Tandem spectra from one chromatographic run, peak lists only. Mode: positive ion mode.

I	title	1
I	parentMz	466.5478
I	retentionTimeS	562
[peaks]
[137.1273,36];[146.1103,44];[214.2493,49]
[214.9403,45];[240.2647,49];[242.2821,100]
[305.1741,36];[363.3489,42];[368.8595,37]
[371.2372,36];[405.2878,41];[424.1778,42]
[424.4853,35];[425.1786,35];[425.2525,36]
[439.9189,46];[450.8187,40];[463.3287,40]

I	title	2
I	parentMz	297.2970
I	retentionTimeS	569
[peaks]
[115.9626,6];[117.1057,5];[128.9486,7]
[158.9628,6];[159.9667,6];[165.1612,6]
[215.8487,6];[226.9491,9];[250.9443,7]
[255.8997,5];[256.2614,100];[257.2650,21]
[258.1525,7];[258.2709,5];[261.2156,5]

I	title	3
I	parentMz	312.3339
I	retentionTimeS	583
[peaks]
[141.1631,45];[242.8849,39];[270.8734,41]
[310.3071,100];[310.7135,49]

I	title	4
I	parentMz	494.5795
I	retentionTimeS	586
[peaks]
[226.9463,79];[242.2794,77];[243.2854,63]
[270.3141,31];[283.1697,33];[288.0775,38]
[288.9204,98];[289.9181,31];[321.2888,51]
[356.9093,44];[390.1759,43];[413.8138,35]
[424.8999,39];[430.8986,38];[444.3638,41]
[449.3453,34];[479.3643,42];[492.3412,31]
[492.5491,100];[492.8271,38];[492.9995,43]
[493.0525,33]

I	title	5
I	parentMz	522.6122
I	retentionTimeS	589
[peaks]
[194.0826,23];[226.9500,26];[268.3008,52]
[270.3140,100];[282.2817,23];[296.3060,23]
[298.8639,25];[309.3351,24];[320.8579,38]
[351.2040,22];[351.8907,25];[363.2869,23]
[386.9257,30];[388.8525,35];[406.8933,23]
[407.8173,23];[439.4040,24];[449.8836,26]
[489.3098,25];[520.4551,27];[520.5767,36]
[520.6436,26]

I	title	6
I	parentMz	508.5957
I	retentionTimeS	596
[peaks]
[183.0213,42];[223.0965,39];[226.9420,54]
[253.2610,45];[255.0633,52];[256.3014,42]
[270.3105,48];[284.8402,44];[285.3293,53]
[306.8874,100];[308.8886,46];[323.1503,54]
[345.7697,66];[374.8935,47];[376.8846,39]
[410.4762,40];[443.1521,58];[444.7961,60]
[466.5305,38];[505.8719,39];[506.3391,55]
[506.5732,76]

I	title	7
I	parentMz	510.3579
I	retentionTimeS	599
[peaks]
[228.0605,6];[256.2628,9];[288.9167,7]
[306.8858,8];[307.8908,6];[330.2381,7]
[341.8044,8];[362.9225,7];[374.8760,6]
[376.8788,6];[421.7935,10];[439.1491,8]
[464.5399,7];[467.2421,6];[467.8059,7]
[469.8228,7];[491.2881,8];[491.7956,8]
[507.2672,6];[507.8678,16];[508.2446,8]
[508.5754,100]

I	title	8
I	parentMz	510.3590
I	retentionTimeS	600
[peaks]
[106.8880,7];[174.0092,9];[193.1220,9]
[226.9491,7];[288.9220,6];[306.9101,8]
[336.2606,9];[369.8114,9];[374.2184,8]
[374.8694,7];[377.8851,7];[382.0870,9]
[389.8016,6];[431.9891,7];[439.8008,8]
[443.7798,7];[449.7705,6];[453.7937,10]
[492.5436,7];[499.3471,9];[499.8498,10]
[508.5796,100]

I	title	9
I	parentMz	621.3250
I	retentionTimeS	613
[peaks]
[146.1172,49];[146.1659,21];[147.0914,19]
[147.1204,19];[266.2943,20];[403.1862,17]
[457.1340,19];[460.2284,43];[475.2339,18]
[491.2074,24];[533.2482,43];[560.3771,20]
[561.2847,100];[562.2904,31];[563.2882,23]
[592.2879,24];[593.2722,18];[593.3210,28]
[594.2930,25];[618.6051,18];[618.9319,19]
[619.4545,24]

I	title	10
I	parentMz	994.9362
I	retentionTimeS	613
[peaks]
[158.9616,4];[226.9498,8];[364.8916,4]
[378.8853,4];[414.2638,6];[446.8011,4]
[507.2925,4];[510.8582,4];[519.4096,4]
[520.5999,7];[522.5958,100];[522.7791,4]
[523.4546,5];[523.5994,47];[523.6686,4]
[524.5959,20];[643.2899,4];[847.8114,4]
[856.8239,4];[871.2512,4];[905.7728,4]
[948.8636,4]

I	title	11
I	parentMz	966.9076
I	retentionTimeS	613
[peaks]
[201.1652,5];[216.9237,4];[226.9483,7]
[427.9007,4];[473.3051,6];[493.5423,7]
[494.5073,7];[494.5662,100];[495.2984,71]
[495.5682,47];[496.3033,19];[496.5717,7]
[497.3045,6];[537.3204,6];[552.2323,4]
[644.2928,4];[649.0390,5];[694.1447,4]
[761.7903,5];[762.8400,4];[874.2029,4]
[890.3483,4]

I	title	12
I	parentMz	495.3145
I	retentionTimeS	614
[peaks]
[158.9599,20];[197.7719,8];[226.9497,100]
[242.2874,18];[270.3104,21];[276.9344,8]
[288.9209,10];[336.7942,11];[356.9106,7]
[416.9573,8];[470.9343,8];[479.5557,9]
[489.8107,9];[492.1201,8];[492.5501,24]
[493.3354,10];[493.5476,24]

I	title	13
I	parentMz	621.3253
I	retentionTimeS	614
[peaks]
[146.1163,36];[333.0715,7];[434.2487,13]
[459.2109,14];[460.2248,25];[460.2595,10]
[461.2325,35];[473.2374,8];[488.2526,11]
[491.2032,6];[505.2291,8];[515.2340,12]
[518.2617,8];[533.2546,27];[561.2839,100]
[562.2861,35];[563.2888,13];[575.2640,8]
[591.2458,7];[593.2802,18];[594.2733,10]
[594.3099,12]

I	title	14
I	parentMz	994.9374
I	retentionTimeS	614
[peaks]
[226.9420,3];[362.9328,2];[408.1243,2]
[520.5790,2];[522.5953,100];[523.5991,35]
[524.5978,12];[525.6011,3];[644.2933,3]
[864.8459,2]

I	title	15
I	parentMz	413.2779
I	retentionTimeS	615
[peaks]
[131.0842,53];[158.9664,60];[189.0106,100]
[218.9213,40];[294.2276,48];[315.2276,39]
[340.3283,57];[357.8233,38];[372.1696,76]
[373.1956,40];[410.3186,38];[410.4678,66]
[411.3089,34];[411.4720,80]

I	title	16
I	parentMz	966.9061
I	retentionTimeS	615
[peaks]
[158.9618,3];[226.9473,7];[228.9491,4]
[246.9467,3];[352.8932,3];[357.1986,3]
[362.9355,7];[420.8027,3];[492.5488,5]
[494.5646,100];[494.9101,5];[495.2984,47]
[495.5703,35];[496.3028,25];[496.3680,3]
[496.5718,6];[519.2454,3];[543.1251,3]
[597.4519,4];[643.2903,4];[802.7687,4]
[813.9337,4]

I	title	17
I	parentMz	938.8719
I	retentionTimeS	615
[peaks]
[158.9589,11];[226.9490,25];[264.9281,5]
[273.1417,5];[362.9271,9];[393.2877,5]
[430.4233,6];[430.9142,10];[466.5326,100]
[467.5355,48];[468.5394,5];[469.5445,5]
[471.5175,5];[496.3014,6];[522.5956,10]
[582.7827,5];[614.2307,6];[685.1480,8]
[702.8720,8];[719.6652,5];[726.8002,6]
[861.7523,6]

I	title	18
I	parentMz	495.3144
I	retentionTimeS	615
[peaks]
[128.1521,23];[158.9612,44];[184.8811,20]
[226.9494,100];[227.9631,27];[242.2816,27]
[268.2984,20];[270.3097,20];[282.1892,16]
[305.2751,15];[310.9417,18];[335.1381,16]
[362.9218,75];[380.8671,22];[407.2885,15]
[415.2158,16];[443.3405,16];[476.1623,16]
[489.8270,16];[492.5485,76];[492.8182,19]
[493.3599,21]

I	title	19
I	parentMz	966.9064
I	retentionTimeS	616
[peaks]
[200.9589,6];[226.9496,5];[288.9237,6]
[295.9373,4];[388.8402,4];[397.1775,5]
[420.8887,5];[430.9109,5];[473.3217,5]
[492.5487,5];[494.5654,100];[495.2979,14]
[495.5659,25];[496.3043,10];[672.2218,5]
[702.4222,5];[702.8601,6];[715.7943,5]
[818.7678,5];[885.7800,6];[887.4276,7]
[920.7606,5]

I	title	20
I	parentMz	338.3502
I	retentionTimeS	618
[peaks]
[97.0625,29];[109.0952,23];[136.1168,27]
[153.1319,23];[153.1584,22];[163.1443,38]
[170.1522,27];[182.1982,30];[184.1701,23]
[198.1776,24];[212.1978,27];[219.2071,26]
[226.2468,28];[227.2208,29];[254.2877,26]
[269.2610,27];[296.3038,33];[297.2982,26]
[297.3428,23];[303.3019,100];[321.3150,98]
[336.3489,23]

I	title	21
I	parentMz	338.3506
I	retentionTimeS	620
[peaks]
[97.0977,41];[107.0837,27];[109.0950,23]
[113.0934,26];[123.1214,34];[128.1023,32]
[135.1139,56];[137.1295,24];[162.0552,26]
[170.1452,25];[184.1644,26];[184.2130,32]
[191.1716,25];[198.1859,32];[223.2013,29]
[226.2106,28];[240.2337,25];[256.8461,25]
[296.3239,39];[298.3110,28];[303.3034,68]
[321.3120,100]

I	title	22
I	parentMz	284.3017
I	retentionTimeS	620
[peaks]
[126.1231,100];[139.1530,78];[201.1251,80]
[204.8569,69];[218.8563,75];[221.1383,55]
[226.9506,77];[244.1022,72];[266.2843,89]
[282.2724,64]

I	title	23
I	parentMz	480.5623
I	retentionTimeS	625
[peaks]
[142.9545,55];[156.1685,46];[184.8868,44]
[185.0845,38];[226.9562,40];[228.2272,78]
[230.2555,39];[242.2858,100];[256.2618,62]
[256.2985,50];[257.2649,94];[257.3127,59]
[284.3043,51];[297.2986,36];[354.7847,45]
[443.2281,44];[478.5197,46]

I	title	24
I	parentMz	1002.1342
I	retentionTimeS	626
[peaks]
[188.1214,12];[226.9499,21];[430.9058,10]
[456.8348,10];[466.5485,11];[498.8940,12]
[521.5803,9];[522.5945,100];[523.5991,32]
[524.8247,12];[530.7569,9];[643.2869,14]
[644.2714,9];[718.6472,9];[734.7756,11]
[797.7672,15];[805.7451,10];[870.5524,9]
[982.2289,13];[997.7221,9];[999.7126,13]
[1000.5532,11]

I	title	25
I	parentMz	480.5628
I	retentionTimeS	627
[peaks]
[116.0549,59];[116.1043,60];[158.9615,66]
[182.9944,66];[184.8867,63];[235.0153,63]
[256.2600,57];[270.3106,66];[282.3064,60]
[284.2896,68];[289.1731,56];[314.9841,76]
[340.3498,68];[354.8368,72];[362.1893,59]
[413.2513,59];[413.8584,68];[441.3022,63]
[441.3858,84];[447.2805,100];[451.5040,91]
[478.2879,65]

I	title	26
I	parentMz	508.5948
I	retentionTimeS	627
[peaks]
[226.9480,71];[229.2687,36];[242.2869,41]
[271.3161,100];[284.3383,85];[306.8867,50]
[308.8795,46];[311.0156,49];[318.7823,51]
[330.8851,50];[357.2028,48];[359.8106,40]
[366.3870,43];[392.8540,43];[423.3629,50]
[442.8673,52];[443.3450,50];[453.7949,41]
[498.8904,45];[505.5095,53];[506.2477,44]
[506.5649,61]

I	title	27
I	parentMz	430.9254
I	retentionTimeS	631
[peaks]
[90.9705,12];[109.0980,6];[148.0170,5]
[158.9628,21];[176.9676,5];[226.9510,100]
[227.9600,5];[228.9591,5];[238.9151,5]
[252.8711,4];[294.9354,10];[314.8563,6]
[318.8811,5];[320.8495,4];[362.9246,10]
[363.0072,5];[366.1958,6];[387.2870,4]
[428.2971,4];[428.3524,5];[429.3131,11]
[430.9259,5]

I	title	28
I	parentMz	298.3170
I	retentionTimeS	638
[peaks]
[184.8852,100];[199.1317,27];[204.8741,24]
[233.0297,37];[252.8742,22];[253.8743,30]
[266.9566,30];[283.0254,24];[283.2263,23]

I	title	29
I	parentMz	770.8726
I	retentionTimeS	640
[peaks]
[158.9607,18];[226.9486,100];[227.9489,17]
[270.9847,10];[275.1420,8];[291.1357,8]
[294.9383,8];[305.1670,8];[333.9619,8]
[353.2783,8];[362.9317,34];[363.9675,9]
[364.9250,8];[430.9101,24];[431.9151,8]
[433.3268,8];[480.5062,8];[496.8113,8]
[498.9023,29];[566.8917,15];[634.8726,18]
[757.2742,9]

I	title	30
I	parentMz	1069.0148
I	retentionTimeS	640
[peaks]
[158.9814,10];[163.9969,8];[226.9457,20]
[362.9241,14];[385.8745,8];[456.8294,9]
[466.2250,7];[505.2672,8];[522.5956,100]
[523.6010,22];[523.7039,8];[524.8798,8]
[570.3853,11];[592.8165,10];[675.2073,7]
[770.9020,8];[828.7463,9];[838.0322,11]
[932.2524,7];[991.2861,10];[1047.2183,11]
[1064.7849,8]

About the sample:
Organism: Cyanobacteria
Instrument: maXis
Study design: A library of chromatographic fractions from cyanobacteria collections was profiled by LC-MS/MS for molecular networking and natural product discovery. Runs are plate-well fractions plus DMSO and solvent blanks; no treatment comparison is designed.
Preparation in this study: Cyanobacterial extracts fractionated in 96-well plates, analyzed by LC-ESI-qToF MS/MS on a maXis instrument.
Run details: method: LC-ESI-qToF MS/MS, maXis
Project: Cyanobacteria
Accession: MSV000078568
